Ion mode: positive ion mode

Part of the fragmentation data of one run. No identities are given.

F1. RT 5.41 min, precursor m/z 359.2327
above 40% of base peak at m/z 205.1334, 359.2325.
10-40% at m/z 107.0854, 122.0963, 133.1010, 135.0803, 149.0959, 161.0959, 164.1068, 176.1066.

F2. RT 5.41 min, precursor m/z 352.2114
above 40% of base peak at m/z 223.1328, 251.1275.
10-40% at m/z 85.0648, 102.0913, 205.1222, 317.1378, 335.1484.
below 10% at m/z 187.1115, 233.1168, 352.2127.

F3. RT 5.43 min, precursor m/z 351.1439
above 40% of base peak at m/z 287.1277, 287.1634, 305.1380, 315.1220, 315.1586, 333.1330, 333.1703, 351.1422.
10-40% at m/z 241.1220, 269.1169.

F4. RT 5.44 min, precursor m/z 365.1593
above 40% of base peak at m/z 255.1375, 283.1324, 301.1430, 319.1541, 329.1378, 347.1490, 365.1583.
10-40% at m/z 135.0804, 241.1221, 273.1479.

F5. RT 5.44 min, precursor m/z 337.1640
above 40% of base peak at m/z 231.1376, 273.1481, 291.1584, 301.1429, 319.1538, 337.1640.
10-40% at m/z 213.1269, 255.1376, 259.1320, 277.1431.

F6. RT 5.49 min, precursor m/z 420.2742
above 40% of base peak at m/z 420.2750.
10-40% at m/z 146.0963, 216.1747.
below 10% at m/z 93.0698, 109.0647, 200.1429, 214.1586, 215.1661, 402.2673, 403.1817.

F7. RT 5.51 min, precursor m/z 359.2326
above 40% of base peak at m/z 205.1334, 359.2329.
10-40% at m/z 107.0854, 122.0963, 133.1010, 135.0803, 149.0960, 161.0959, 164.1068, 176.1067.

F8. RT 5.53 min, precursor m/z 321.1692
above 40% of base peak at m/z 257.1534, 285.1482, 303.1236, 303.1587, 321.1698.
10-40% at m/z 215.1428, 229.1214, 245.1164, 257.1172, 275.1278.

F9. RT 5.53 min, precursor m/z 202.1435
above 40% of base peak at m/z 125.0960, 170.1174.
10-40% at m/z 83.0856, 97.1011, 107.0854, 135.0803, 142.1226, 153.0909.
below 10% at m/z 124.1120, 152.1069.

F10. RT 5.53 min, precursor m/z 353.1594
above 40% of base peak at m/z 229.1224, 243.1377, 271.1325, 289.1429, 307.1534, 317.1380, 335.1483, 353.1584.
10-40% at m/z 107.0855, 201.1274.

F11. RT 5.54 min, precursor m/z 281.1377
above 40% of base peak at m/z 179.0700, 197.0806, 263.1276, 281.1376.
10-40% at m/z 151.0752, 207.0651, 217.1221, 235.1322, 263.1639, 266.0231.

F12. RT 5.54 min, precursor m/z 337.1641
above 40% of base peak at m/z 273.1480, 301.1426, 319.1535, 337.1637.
10-40% at m/z 145.1010, 147.0802, 227.1427, 231.1376, 255.1376, 291.1583.

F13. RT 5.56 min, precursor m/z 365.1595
above 40% of base peak at m/z 255.1376, 283.1325, 301.1429, 319.1536, 329.1378, 347.1487, 347.2335, 365.1587.
10-40% at m/z 259.1327, 273.1482.

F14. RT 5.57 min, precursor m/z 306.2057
above 40% of base peak at m/z 288.1953, 306.2057.
below 10% at m/z 108.0807, 148.1118, 158.0956, 160.1119, 163.1119, 270.1849, 288.1249, 288.1621.

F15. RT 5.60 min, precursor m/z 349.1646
above 40% of base peak at m/z 285.1482, 303.1587, 313.1426, 331.1535, 349.1651.
10-40% at m/z 197.1323, 239.1427, 243.1378, 257.1525, 267.1376.

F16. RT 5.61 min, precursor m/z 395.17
above 40% of base peak at m/z 271.1328, 285.1482, 303.1588, 313.1427, 317.1377, 331.1534, 349.1649, 359.1485, 377.1584, 395.1644.

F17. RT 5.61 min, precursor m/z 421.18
above 40% of base peak at m/z 95.0490, 107.0858, 109.0645, 157.1006, 311.1637, 339.1594, 357.1693, 367.1534, 385.1642, 403.1792.

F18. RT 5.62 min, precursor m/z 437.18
above 40% of base peak at m/z 161.0959, 327.1583, 355.1535, 373.1628, 391.1750, 401.1557, 419.1685, 437.1743.
10-40% at m/z 107.0854, 157.1008.

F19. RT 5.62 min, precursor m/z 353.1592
above 40% of base peak at m/z 243.1378, 271.1326, 289.1429, 307.1538, 317.1378, 335.1483, 353.1582.
10-40% at m/z 187.1114, 229.1221, 275.1276.

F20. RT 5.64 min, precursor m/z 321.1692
above 40% of base peak at m/z 257.1534, 285.1480, 303.1588, 321.1694.
10-40% at m/z 175.1115, 219.1012, 243.1367, 275.1281, 275.1638, 303.1226.

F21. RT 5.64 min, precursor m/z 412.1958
above 40% of base peak at m/z 313.1427, 331.1535, 349.1642, 359.1483, 377.1589, 395.1709.
10-40% at m/z 271.1325, 285.1481, 303.1584, 341.1381.

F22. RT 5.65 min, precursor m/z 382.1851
above 40% of base peak at m/z 301.1429, 319.1534, 329.1377, 347.1484, 365.1592.
10-40% at m/z 273.1484, 283.1320, 329.1745, 347.1856, 382.1855.

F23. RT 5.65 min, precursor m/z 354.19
above 40% of base peak at m/z 301.1428, 319.1530, 337.1640.
10-40% at m/z 255.1383, 273.1480, 291.1222, 291.1584, 319.1169, 337.1274, 354.1931.

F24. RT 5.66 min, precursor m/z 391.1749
above 40% of base peak at m/z 149.0233, 327.1589, 373.1653, 391.1750.
10-40% at m/z 267.1375, 281.1534, 299.1634, 309.1478, 345.1703, 355.1530.

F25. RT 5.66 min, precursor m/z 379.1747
above 40% of base peak at m/z 269.1533, 297.1481, 315.1584, 343.1537, 361.1645, 379.1744.
10-40% at m/z 301.1427, 315.1217, 325.1425, 333.1698.

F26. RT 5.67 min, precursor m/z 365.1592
above 40% of base peak at m/z 135.0802, 255.1376, 283.1323, 301.1430, 319.1534, 329.1375, 347.1486, 365.1583.
10-40% at m/z 171.1166, 273.1480.

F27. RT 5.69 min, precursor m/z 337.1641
above 40% of base peak at m/z 273.1478, 291.1588, 301.1427, 319.1536, 337.1639.
10-40% at m/z 171.1166, 227.1429, 231.1376, 245.1531, 255.1374.

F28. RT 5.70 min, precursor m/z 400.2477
above 40% of base peak at m/z 400.2478.
10-40% at m/z 200.1430, 215.1666.
below 10% at m/z 214.1587, 301.1426, 319.1534, 337.1638, 347.1482, 365.1590, 383.1703.

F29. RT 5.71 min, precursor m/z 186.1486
above 40% of base peak at m/z 95.0854, 109.1010, 119.0854, 137.0959, 186.1486.
10-40% at m/z 91.0541, 93.0697, 134.0962, 154.1224.
below 10% at m/z 136.1119.

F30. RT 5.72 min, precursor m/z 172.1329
above 40% of base peak at m/z 109.1010.
10-40% at m/z 155.1064.
below 10% at m/z 81.0699, 83.0855, 95.0854, 119.0853, 137.0959.
